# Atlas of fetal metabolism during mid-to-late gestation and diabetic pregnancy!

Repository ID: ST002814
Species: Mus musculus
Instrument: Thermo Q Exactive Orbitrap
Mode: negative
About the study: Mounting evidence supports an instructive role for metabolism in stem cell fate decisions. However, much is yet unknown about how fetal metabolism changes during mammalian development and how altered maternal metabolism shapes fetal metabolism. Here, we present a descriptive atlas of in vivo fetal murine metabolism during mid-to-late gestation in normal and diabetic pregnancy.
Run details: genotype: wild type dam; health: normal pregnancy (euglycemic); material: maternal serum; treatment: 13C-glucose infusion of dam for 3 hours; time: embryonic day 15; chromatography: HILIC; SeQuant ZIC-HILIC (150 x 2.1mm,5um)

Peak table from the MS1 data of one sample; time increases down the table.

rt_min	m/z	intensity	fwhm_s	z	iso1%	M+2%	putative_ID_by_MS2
9.00	390.899	3.2e6	23	-	-	-
9.00	512.820	2.0e6	23	1	5	4
9.00	610.797	1.2e6	23	1	6	6
9.00	179.055	1.1e6	26	1	8	-
9.00	488.875	8.3e5	20	-	-	-
9.00	414.844	5.7e5	23	1	6	-
9.00	140.916	4.8e5	23	-	-	-
9.11	135.019	6.2e6	26	-	-	-
9.11	190.034	1.6e6	23	1	7	1
9.11	230.990	7.6e5	26	1	24	11
9.11	412.880	7.2e5	36	-	-	-
9.11	132.971	6.0e5	13	-	-	-
9.11	133.052	5.6e5	13	-	-	-
9.11	261.006	5.2e5	29	1	10	4
9.16	133.013	6.0e7	26	-	-	-
9.16	134.016	1.3e7	26	1	3	-
9.16	136.023	5.1e6	23	1	13	1
9.16	115.002	4.6e6	23	1	13	7
9.16	314.904	4.6e5	45	-	-	-
9.22	132.997	6.4e5	23	-	-	-
9.27	133.054	5.0e5	19	-	-	-
9.27	132.973	4.4e5	19	-	-	-
9.32	254.912	4.8e5	45	-	-	-
9.43	207.013	4.9e6	22	1	8	2
9.43	411.028	5.6e5	51	1	21	10
9.48	135.028	6.8e6	28	1	7	1
9.53	425.078	5.5e5	15	1	16	-
9.59	389.058	1.0e7	22	1	11	3
9.64	353.009	2.7e6	25	1	13	6
9.64	230.995	7.4e5	31	1	10	-
9.69	123.042	1.6e7	12	1	1	-
9.69	329.029	2.5e6	28	1	11	-
9.69	164.010	1.5e6	25	2	12	-
9.69	176.000	9.7e5	22	2	12	-
9.69	627.086	9.3e5	25	1	31	-
9.69	523.084	6.6e5	28	1	17	-
9.69	145.019	5.3e5	19	-	-	-
9.69	621.117	4.7e5	22	1	31	-
9.74	291.082	5.7e8	28	1	11	2
9.74	145.036	7.2e7	22	1	1	-
9.74	583.171	1.8e7	25	1	23	5	C20H31N4O16-
9.74	427.962	1.9e6	41	1	12	-
9.74	187.071	1.7e6	25	1	6	-
9.74	72.771	1.6e6	28	-	-	-
9.74	203.066	1.4e6	25	1	9	-
9.74	123.543	1.4e6	19	-	-	-
9.74	313.064	9.8e5	44	1	20	-
9.74	273.072	8.7e5	25	-	-	-
9.74	114.054	8.1e5	22	-	-	-
9.74	101.047	7.5e5	22	-	-	-
9.74	272.064	6.6e5	22	-	-	-
9.74	720.052	4.5e5	28	1	23	19
9.79	291.094	1.8e7	13	1	11	53
9.79	291.071	1.6e7	10	-	-	-
9.79	145.538	7.4e6	22	1	2	-
9.79	290.951	4.3e6	19	1	10	-
9.79	291.214	4.3e6	22	1	11	-
9.79	291.132	3.4e6	29	1	14	-
9.79	291.103	2.6e6	25	1	12	-
9.79	143.081	2.4e6	22	1	7	29
9.79	247.092	8.0e5	28	1	9	-
9.79	145.054	7.0e5	19	-	-	-
9.79	145.041	6.2e5	19	-	-	-
9.79	145.042	6.0e5	25	-	-	-
9.79	583.203	5.7e5	22	-	-	-
9.85	291.066	4.7e6	28	-	-	-
9.85	291.029	4.3e6	35	-	-	-
9.85	290.948	2.9e6	32	1	16	-
9.85	291.061	2.6e6	28	-	-	-
9.85	291.056	1.1e6	28	-	-	-
9.85	145.017	6.2e5	13	-	-	-
9.90	291.141	2.0e6	25	-	-	-
9.90	291.117	1.4e6	19	1	14	-
9.90	291.148	1.2e6	25	-	-	-
9.90	291.012	1.1e6	25	-	-	-
9.90	343.993	6.3e5	35	-	-	-
10.06	209.029	1.2e6	23	1	9	-
10.06	165.039	4.5e5	19	-	-	-
10.11	605.154	8.5e5	32	1	27	6
10.17	254.981	7.6e6	22	1	10	4
10.22	88.986	1.8e6	19	1	2	1
10.27	389.049	1.9e7	16	1	11	4
10.33	411.030	4.5e5	19	1	12	-
10.38	194.926	2.4e7	19	1	0	9
10.38	98.954	1.1e6	22	-	-	-
10.38	508.997	4.5e5	16	1	13	-
10.49	314.876	7.3e5	23	-	-	-
10.54	173.008	5.2e6	23	-	-	-
10.54	216.908	2.0e6	26	-	-	-
10.54	129.018	1.6e6	16	-	-	-
10.54	174.011	1.3e6	23	-	-	-
10.54	175.014	6.1e5	23	-	-	-
10.65	288.986	2.5e6	13	1	25	11
10.70	191.018	9.8e7	26	1	24	13
10.70	194.028	5.0e6	23	1	18	3
10.70	111.007	3.1e6	23	-	-	-
10.70	310.968	1.1e6	20	1	24	13
10.70	112.010	6.1e5	20	-	-	-
10.70	87.007	5.3e5	20	1	14	5
10.70	294.992	4.3e5	30	1	21	12
10.76	405.027	1.1e6	20	-	-	-
10.76	190.989	8.6e5	17	-	-	-
10.76	190.949	6.5e5	23	1	23	11
10.76	191.011	5.1e5	23	-	-	-
10.76	406.030	5.0e5	20	-	-	-
10.87	190.947	5.2e5	17	1	24	14
10.87	191.086	4.3e5	13	1	23	-
10.98	213.000	5.5e5	51	1	25	11
11.74	166.053	9.8e5	115	-	-	-
11.92	145.097	7.3e6	10	1	11	-
11.97	265.056	6.7e5	30	1	7	-
12.03	145.097	1.2e7	17	1	7	-
12.03	313.184	8.1e5	27	1	13	-
12.03	185.089	7.2e5	30	1	6	-
12.03	116.927	5.4e5	64	-	-	-
12.14	94.979	1.6e6	59	-	-	-
12.31	94.979	1.4e6	23	-	-	-
12.53	173.103	9.9e6	30	1	8	1
12.53	195.085	1.0e6	37	1	8	1
12.53	131.081	7.4e5	30	1	5	1
12.53	369.196	7.2e5	23	1	15	-	C12H26N8NaO4-
12.53	347.214	6.6e5	23	1	14	2	C12H27N8O4-
12.92	187.119	8.6e5	30	1	7	-
13.67	94.979	1.5e6	72	-	-	-
13.72	238.891	7.0e5	39	-	-	-
13.90	166.053	1.0e6	140	-	-	-
13.90	318.857	5.3e5	32	-	-	-
14.90	172.956	6.3e5	162	-	-	-
15.02	166.053	1.0e6	18	-	-	-
15.37	94.991	4.9e5	95	-	-	-
15.90	100.984	1.2e6	63	-	-	-
15.90	94.991	4.9e5	34	-	-	-
16.13	144.974	1.5e6	10	-	-	-
16.30	665.775	5.1e5	27	1	17	-
16.36	82.973	5.4e5	14	-	-	-
16.41	122.981	8.7e5	23	-	-	-
16.41	122.952	6.4e5	20	-	-	-
16.41	685.771	4.9e5	27	-	-	-
16.47	162.958	2.0e7	27	1	1	1
16.47	140.976	1.7e7	33	1	1	1
16.47	312.913	9.8e6	23	1	4	2
16.47	440.858	7.9e6	20	1	5	3
16.47	347.884	7.6e6	17	1	5	-
16.47	272.921	6.7e6	27	1	3	2
16.47	367.880	5.8e6	17	1	8	-
16.47	171.959	5.0e6	27	1	2	-
16.47	612.794	3.8e6	23	1	8	4
16.47	145.982	2.0e6	33	-	-	-
16.47	277.923	2.0e6	23	1	4	-
16.47	484.848	1.9e6	20	1	5	-
16.47	546.822	1.9e6	20	1	5	-
16.47	824.722	1.8e6	23	1	12	4
16.47	96.987	1.2e6	33	-	-	-
16.47	80.010	1.1e6	40	-	-	-
16.47	718.758	1.0e6	30	-	-	-
16.47	100.000	9.7e5	36	-	-	-
16.47	122.950	8.9e5	33	-	-	-
16.47	246.941	8.4e5	23	-	-	-
16.47	559.812	7.7e5	30	1	5	-
16.47	188.911	7.7e5	20	-	-	-
16.47	122.930	7.2e5	33	-	-	-
16.47	930.686	7.1e5	30	1	11	-
16.47	100.973	6.0e5	46	-	-	-
16.47	228.895	5.9e5	20	-	-	-
16.47	348.386	5.8e5	20	2	62	-
16.47	253.926	5.4e5	23	-	-	-
16.47	579.807	5.3e5	27	-	-	-
16.47	100.957	5.2e5	40	-	-	-
16.47	122.961	4.8e5	30	-	-	-
16.47	187.954	4.7e5	27	-	-	-
16.47	368.382	4.6e5	17	-	-	-
16.47	228.919	4.4e5	20	-	-	-
16.52	188.938	7.9e7	27	1	2	1
16.52	122.966	7.3e7	37	1	1	1
16.52	228.931	6.7e7	27	1	2	1
16.52	100.984	4.5e7	37	1	1	1
16.52	294.902	3.7e7	23	1	3	2
16.52	334.895	2.7e7	23	1	4	2
16.52	166.956	2.7e7	33	1	2	1
16.52	400.866	2.6e7	23	1	5	2
16.52	206.949	2.0e7	27	1	2	1
16.52	184.966	1.8e7	33	1	2	1
16.52	144.974	8.4e6	46	1	2	1
16.52	506.830	5.0e6	20	1	6	3
16.52	378.884	1.8e6	23	1	4	-
16.52	268.923	1.6e6	23	-	-	-
16.52	237.931	1.0e6	27	-	-	-
16.52	356.902	1.0e6	23	-	-	-
16.52	314.898	8.9e5	17	-	-	-
16.52	440.884	7.0e5	20	-	-	-
16.52	82.973	6.8e5	30	-	-	-
16.52	343.895	5.7e5	23	-	-	-
16.58	188.966	7.4e5	30	-	-	-
16.58	100.995	6.0e5	36	-	-	-
16.58	228.969	5.7e5	27	-	-	-
16.58	188.929	5.1e5	30	-	-	-
16.58	122.971	4.3e5	37	-	-	-
16.63	355.871	1.8e6	20	-	-	-
16.63	408.853	1.4e6	17	-	-	-
16.63	375.867	1.4e6	13	1	7	-
